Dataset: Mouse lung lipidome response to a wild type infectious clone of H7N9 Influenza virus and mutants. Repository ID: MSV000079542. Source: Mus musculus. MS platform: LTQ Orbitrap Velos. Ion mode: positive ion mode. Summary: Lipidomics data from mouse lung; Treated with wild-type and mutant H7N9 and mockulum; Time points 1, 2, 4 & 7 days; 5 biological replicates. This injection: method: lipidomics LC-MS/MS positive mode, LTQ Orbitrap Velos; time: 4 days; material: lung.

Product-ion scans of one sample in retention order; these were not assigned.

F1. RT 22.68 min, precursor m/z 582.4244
582.427	16
564.382	23
537.569	11
527.260	9
526.225	100
525.255	23
524.432	98
519.524	14
441.418	8
371.152	6

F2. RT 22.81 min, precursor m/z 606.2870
588.321	100
548.492	8
546.417	13
545.500	5
516.415	13
465.321	5
364.297	9
322.035	41
265.221	9

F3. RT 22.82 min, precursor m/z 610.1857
415.037	9
400.985	11
355.070	100
299.062	19
285.010	28
281.052	15
239.095	13
221.084	28
184.073	41
149.045	15

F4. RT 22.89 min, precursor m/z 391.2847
373.297	11
279.128	100
260.962	26
195.107	11
166.978	21
148.978	88
113.056	31

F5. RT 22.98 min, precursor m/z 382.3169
365.322	15
364.398	57
346.424	6
337.198	40
323.162	5
322.178	6
319.267	5
175.056	67
103.013	100

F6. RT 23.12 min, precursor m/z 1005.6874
987.512	77
980.025	100
947.869	43
882.603	43
875.534	60
787.456	37
761.682	40
745.798	38
635.008	36
524.251	40

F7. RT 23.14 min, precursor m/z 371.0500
371.055	6
353.044	4
329.008	11
310.998	10
268.950	8
195.036	100
116.968	14

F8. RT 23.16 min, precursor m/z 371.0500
355.147	29
353.077	22
328.957	100
311.101	13
294.928	11
259.132	33
241.163	12
194.955	24
146.975	9
128.946	9

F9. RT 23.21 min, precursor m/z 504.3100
504.305	15
461.264	100
443.254	14
341.305	5

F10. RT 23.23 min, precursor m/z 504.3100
487.404	6
486.279	19
461.298	80
443.271	100

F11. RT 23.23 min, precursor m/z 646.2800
646.279	14
602.435	13
506.361	15
485.264	10
305.981	23
288.978	13
226.014	24
185.098	100
184.073	4
104.107	28

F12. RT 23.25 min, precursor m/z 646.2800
628.377	14
603.214	5
602.515	100
506.416	13
505.506	7
225.975	11
